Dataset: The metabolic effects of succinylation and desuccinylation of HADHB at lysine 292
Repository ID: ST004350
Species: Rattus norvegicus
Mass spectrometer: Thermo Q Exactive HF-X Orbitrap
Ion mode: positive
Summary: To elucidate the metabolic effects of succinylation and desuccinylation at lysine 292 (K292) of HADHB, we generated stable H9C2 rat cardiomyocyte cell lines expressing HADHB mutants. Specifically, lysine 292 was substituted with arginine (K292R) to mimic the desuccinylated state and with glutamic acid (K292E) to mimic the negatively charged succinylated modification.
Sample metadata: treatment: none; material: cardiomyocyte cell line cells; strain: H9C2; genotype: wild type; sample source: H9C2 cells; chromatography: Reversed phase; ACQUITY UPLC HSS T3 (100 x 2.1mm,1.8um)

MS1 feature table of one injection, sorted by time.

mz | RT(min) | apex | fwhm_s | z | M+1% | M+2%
121.0649 | 1.74 | 5.2e6 | 10 | - | - | -
185.0492 | 1.74 | 5.0e6 | 8 | - | - | -
144.0657 | 1.74 | 3.8e6 | 73 | - | - | -
330.0090 | 1.74 | 3.3e6 | 16 | - | - | -
77.0393 | 1.74 | 2.6e6 | 8 | - | - | -
209.0920 | 1.74 | 2.4e6 | 11 | - | - | -
397.1115 | 1.74 | 1.8e6 | 10 | - | - | -
138.0550 | 1.74 | 1.8e6 | 16 | - | - | -
242.1178 | 1.74 | 1.8e6 | 11 | - | - | -
245.0773 | 1.74 | 1.2e6 | 22 | - | - | -
89.1078 | 1.74 | 1.1e6 | 16 | - | - | -
119.0734 | 1.75 | 4.2e6 | 9 | - | - | -
190.0863 | 1.75 | 2.6e6 | 5 | - | - | -
169.1223 | 1.75 | 2.2e6 | 16 | - | - | -
129.0662 | 1.75 | 2.0e6 | 28 | - | - | -
226.0241 | 1.75 | 1.9e6 | 13 | - | - | -
79.0549 | 1.75 | 1.9e6 | 12 | - | - | -
88.0221 | 1.75 | 1.5e6 | 10 | - | - | -
207.6399 | 1.75 | 1.5e6 | 5 | - | - | -
123.1169 | 1.75 | 1.4e6 | 44 | - | - | -
165.5239 | 1.75 | 1.4e6 | 7 | - | - | -
633.7867 | 1.76 | 4.2e6 | 8 | 2 | 72 | -
121.0785 | 1.76 | 3.1e6 | 4 | - | - | -
134.0270 | 1.76 | 2.3e6 | 9 | - | - | -
88.1127 | 1.76 | 2.1e6 | 12 | - | - | -
163.1245 | 1.76 | 1.3e6 | 16 | - | - | -
105.1107 | 1.76 | 1.2e6 | 19 | - | - | -
199.1689 | 1.78 | 4.1e6 | 78 | - | - | -
81.0704 | 1.78 | 2.9e6 | 75 | - | - | -
223.0640 | 1.78 | 2.5e6 | 66 | - | - | -
237.0866 | 1.78 | 2.1e6 | 9 | - | - | -
116.1074 | 1.78 | 1.1e6 | 15 | - | - | -
81.0535 | 1.78 | 1.1e6 | 7 | - | - | -
135.0032 | 1.78 | 9.8e5 | 22 | - | - | -
75.0640 | 1.79 | 7.4e6 | 280 | - | - | -
99.0808 | 1.79 | 2.4e6 | 45 | - | - | -
115.0391 | 1.79 | 1.7e6 | 24 | - | - | -
300.5117 | 1.79 | 1.5e6 | 4 | - | - | -
130.1592 | 1.79 | 9.9e5 | 10 | - | - | -
85.5908 | 1.80 | 3.0e6 | 13 | - | - | -
344.5333 | 1.80 | 1.9e6 | 7 | - | - | -
162.0761 | 1.80 | 1.3e6 | 28 | - | - | -
259.0925 | 1.80 | 1.3e6 | 7 | - | - | -
113.1157 | 1.80 | 1.2e6 | 24 | - | - | -
211.1077 | 1.80 | 8.1e5 | 5 | - | - | -
127.0501 | 1.81 | 6.1e6 | 9 | - | - | -
85.0765 | 1.81 | 3.1e6 | 4 | - | - | -
101.0714 | 1.81 | 1.7e6 | 7 | - | - | -
233.1495 | 1.81 | 1.1e6 | 4 | - | - | -
135.1171 | 1.81 | 1.1e6 | 24 | - | - | -
290.0848 | 1.81 | 9.7e5 | 4 | - | - | -
153.0410 | 1.81 | 9.4e5 | 23 | - | - | -
133.0969 | 1.81 | 9.1e5 | 12 | - | - | -
178.0862 | 1.81 | 8.9e5 | 7 | - | - | -
343.8652 | 1.83 | 9.1e6 | 5 | 3 | 37 | -
129.0543 | 1.83 | 1.8e6 | 22 | - | - | -
169.0596 | 1.83 | 1.3e6 | 14 | - | - | -
137.0710 | 1.83 | 8.6e5 | 8 | - | - | -
97.0290 | 1.83 | 8.4e5 | 5 | - | - | -
153.9789 | 1.83 | 8.3e5 | 9 | - | - | -
125.0209 | 1.83 | 8.1e5 | 7 | - | - | -
215.1637 | 1.83 | 7.9e5 | 9 | - | - | -
125.0712 | 1.83 | 7.8e5 | 7 | - | - | -
215.0483 | 1.84 | 3.6e6 | 28 | - | - | -
328.1378 | 1.84 | 1.2e6 | 5 | - | - | -
221.0925 | 1.84 | 1.2e6 | 12 | - | - | -
219.1744 | 1.84 | 1.1e6 | 20 | - | - | -
144.0239 | 1.84 | 1.1e6 | 18 | - | - | -
183.0631 | 1.84 | 9.9e5 | 11 | - | - | -
226.0972 | 1.84 | 9.2e5 | 22 | - | - | -
429.0881 | 1.84 | 8.9e5 | 14 | - | - | -
198.0976 | 1.84 | 8.4e5 | 23 | - | - | -
124.0592 | 1.84 | 8.0e5 | 16 | - | - | -
175.0961 | 1.84 | 7.6e5 | 9 | - | - | -
97.0401 | 1.84 | 7.4e5 | 11 | - | - | -
177.1022 | 1.85 | 1.7e6 | 10 | - | - | -
109.0453 | 1.85 | 1.6e6 | 13 | - | - | -
95.0608 | 1.85 | 8.2e5 | 14 | - | - | -
158.9864 | 1.85 | 8.0e5 | 21 | - | - | -
122.0967 | 1.86 | 9.6e6 | 25 | - | - | -
271.6676 | 1.86 | 5.3e6 | 7 | 2 | 34 | -
151.0614 | 1.86 | 1.6e6 | 20 | - | - | -
387.6971 | 1.86 | 1.1e6 | 4 | - | - | -
131.9744 | 1.86 | 1.0e6 | 18 | - | - | -
186.9955 | 1.88 | 4.1e6 | 38 | - | - | -
304.1832 | 1.88 | 3.2e6 | 5 | 3 | 56 | -
224.6316 | 1.88 | 2.3e6 | 6 | 2 | 30 | -
279.1335 | 1.88 | 1.4e6 | 7 | - | - | -
171.1004 | 1.88 | 1.3e6 | 30 | - | - | -
180.1176 | 1.88 | 1.1e6 | 8 | - | - | -
259.1530 | 1.88 | 8.8e5 | 3 | - | - | -
268.9978 | 1.89 | 1.8e6 | 27 | - | - | -
181.9928 | 1.89 | 1.5e6 | 34 | - | - | -
329.1996 | 1.89 | 1.2e6 | 4 | - | - | -
174.1125 | 1.89 | 9.5e5 | 8 | - | - | -
167.9985 | 1.89 | 8.7e5 | 22 | - | - | -
128.1072 | 1.89 | 7.9e5 | 19 | - | - | -
396.0905 | 1.90 | 4.3e6 | 13 | - | - | -
289.0907 | 1.90 | 1.6e6 | 4 | - | - | -
257.4089 | 1.91 | 5.2e6 | 6 | - | - | -
280.1629 | 1.91 | 3.4e6 | 126 | - | - | -
257.6606 | 1.91 | 2.6e6 | 7 | - | - | -
497.1141 | 1.91 | 2.3e6 | 10 | - | - | -
281.1065 | 1.91 | 1.8e6 | 4 | - | - | -
283.0873 | 1.91 | 1.8e6 | 5 | - | - | -
244.1593 | 1.91 | 1.2e6 | 5 | - | - | -
152.0705 | 1.91 | 8.2e5 | 16 | - | - | -
231.0833 | 1.91 | 7.7e5 | 7 | - | - | -
342.8773 | 1.93 | 1.7e6 | 4 | - | - | -
175.0866 | 1.93 | 1.3e6 | 7 | - | - | -
210.0096 | 1.93 | 1.0e6 | 25 | - | - | -
171.0763 | 1.93 | 9.9e5 | 23 | - | - | -
113.0170 | 1.93 | 9.5e5 | 9 | - | - | -
390.2268 | 1.93 | 7.8e5 | 4 | - | - | -
94.1039 | 1.94 | 2.5e6 | 20 | - | - | -
257.1609 | 1.94 | 1.8e6 | 7 | - | - | -
529.2682 | 1.94 | 1.4e6 | 3 | - | - | -
83.0499 | 1.94 | 1.1e6 | 26 | - | - | -
214.6467 | 1.94 | 9.5e5 | 7 | - | - | -
712.8175 | 1.94 | 9.4e5 | 3 | - | - | -
253.1427 | 1.94 | 7.7e5 | 7 | - | - | -
309.2035 | 1.94 | 7.3e5 | 9 | - | - | -
234.0797 | 1.95 | 3.2e6 | 10 | - | - | -
263.0691 | 1.95 | 2.8e6 | 11 | - | - | -
351.6340 | 1.95 | 2.6e6 | 4 | - | - | -
208.6475 | 1.95 | 1.9e6 | 7 | - | - | -
478.7847 | 1.95 | 1.8e6 | 6 | 2 | 60 | -
234.7579 | 1.95 | 1.5e6 | 4 | - | - | -
405.0095 | 1.95 | 1.3e6 | 23 | - | - | -
254.8153 | 1.95 | 1.2e6 | 12 | - | - | -
210.8847 | 1.95 | 1.2e6 | 10 | - | - | -
397.0911 | 1.95 | 1.1e6 | 7 | - | - | -
79.5869 | 1.95 | 1.0e6 | 22 | - | - | -
113.0964 | 1.95 | 9.5e5 | 25 | - | - | -
269.2107 | 1.95 | 9.2e5 | 9 | - | - | -
111.9848 | 1.95 | 9.1e5 | 11 | - | - | -
75.0576 | 1.95 | 8.7e5 | 11 | - | - | -
144.1023 | 1.95 | 7.6e5 | 4 | - | - | -
103.0506 | 1.95 | 7.5e5 | 9 | - | - | -
344.5816 | 1.96 | 2.7e6 | 8 | 2 | 33 | -
534.6153 | 1.96 | 1.5e6 | 3 | - | - | -
597.2725 | 1.96 | 1.4e6 | 4 | 2 | 64 | -
142.1225 | 1.96 | 1.2e6 | 19 | - | - | -
310.1135 | 1.96 | 9.1e5 | 23 | - | - | -
170.0814 | 1.96 | 8.3e5 | 11 | - | - | -
146.1178 | 1.98 | 7.7e6 | 9 | - | - | -
354.0779 | 1.98 | 3.3e6 | 9 | - | - | -
362.0595 | 1.98 | 2.4e6 | 9 | - | - | -
405.8594 | 1.98 | 2.3e6 | 4 | 3 | 69 | -
710.1386 | 1.98 | 1.3e6 | 8 | - | - | -
357.0973 | 1.98 | 1.2e6 | 8 | - | - | -
384.0406 | 1.98 | 9.5e5 | 10 | - | - | -
83.0861 | 1.98 | 8.6e5 | 19 | - | - | -
497.6168 | 1.98 | 8.6e5 | 7 | - | - | -
537.1656 | 1.98 | 7.6e5 | 13 | - | - | -
461.2106 | 1.99 | 6.2e6 | 8 | 1 | 30 | -
688.1552 | 1.99 | 4.3e6 | 9 | 1 | 26 | -
258.0745 | 1.99 | 3.3e6 | 9 | - | - | -
178.5488 | 1.99 | 2.5e6 | 9 | - | - | -
616.2668 | 1.99 | 2.4e6 | 3 | 3 | 81 | -
625.6513 | 1.99 | 2.0e6 | 5 | - | - | -
256.7888 | 1.99 | 1.3e6 | 13 | - | - | -
150.0496 | 1.99 | 1.0e6 | 4 | - | - | -
310.0144 | 1.99 | 9.3e5 | 5 | - | - | -
97.5148 | 1.99 | 8.8e5 | 7 | - | - | -
215.1261 | 1.99 | 8.7e5 | 10 | - | - | -
112.8959 | 1.99 | 8.7e5 | 5 | - | - | -
401.2872 | 1.99 | 8.3e5 | 9 | - | - | -
196.0968 | 2.00 | 7.8e6 | 6 | - | - | -
434.4726 | 2.00 | 2.4e6 | 3 | - | - | -
434.2219 | 2.00 | 2.2e6 | 5 | - | - | -
201.1475 | 2.00 | 1.7e6 | 5 | - | - | -
299.0910 | 2.00 | 1.1e6 | 5 | - | - | -
372.0144 | 2.00 | 1.1e6 | 6 | - | - | -
256.2638 | 2.00 | 1.0e6 | 22 | - | - | -
185.0500 | 2.00 | 9.0e5 | 5 | - | - | -
146.9807 | 2.00 | 7.3e5 | 5 | - | - | -
591.9812 | 2.01 | 3.3e6 | 39 | - | - | -
460.1952 | 2.01 | 2.0e6 | 5 | - | - | -
428.7477 | 2.01 | 1.5e6 | 5 | - | - | -
315.0638 | 2.01 | 1.3e6 | 8 | - | - | -
212.1497 | 2.01 | 1.2e6 | 8 | - | - | -
199.0975 | 2.01 | 1.2e6 | 8 | - | - | -
124.0759 | 2.01 | 9.7e5 | 13 | - | - | -
225.1330 | 2.01 | 7.6e5 | 5 | - | - | -
447.3462 | 2.01 | 7.5e5 | 7 | - | - | -
184.0969 | 2.03 | 6.4e6 | 8 | 1 | 13 | -
264.0813 | 2.03 | 6.3e6 | 8 | - | - | -
113.9638 | 2.03 | 4.2e6 | 93 | - | - | -
433.8999 | 2.03 | 2.2e6 | 4 | - | - | -
158.0353 | 2.03 | 1.7e6 | 9 | - | - | -
233.0784 | 2.03 | 1.6e6 | 6 | - | - | -
170.5624 | 2.03 | 1.5e6 | 11 | - | - | -
180.1367 | 2.03 | 1.2e6 | 9 | - | - | -
127.1232 | 2.03 | 1.1e6 | 12 | - | - | -
229.1436 | 2.03 | 1.0e6 | 21 | - | - | -
150.1278 | 2.03 | 9.9e5 | 11 | - | - | -
202.9697 | 2.03 | 9.1e5 | 19 | - | - | -
169.0857 | 2.03 | 8.1e5 | 13 | - | - | -
237.1465 | 2.03 | 8.0e5 | 14 | - | - | -
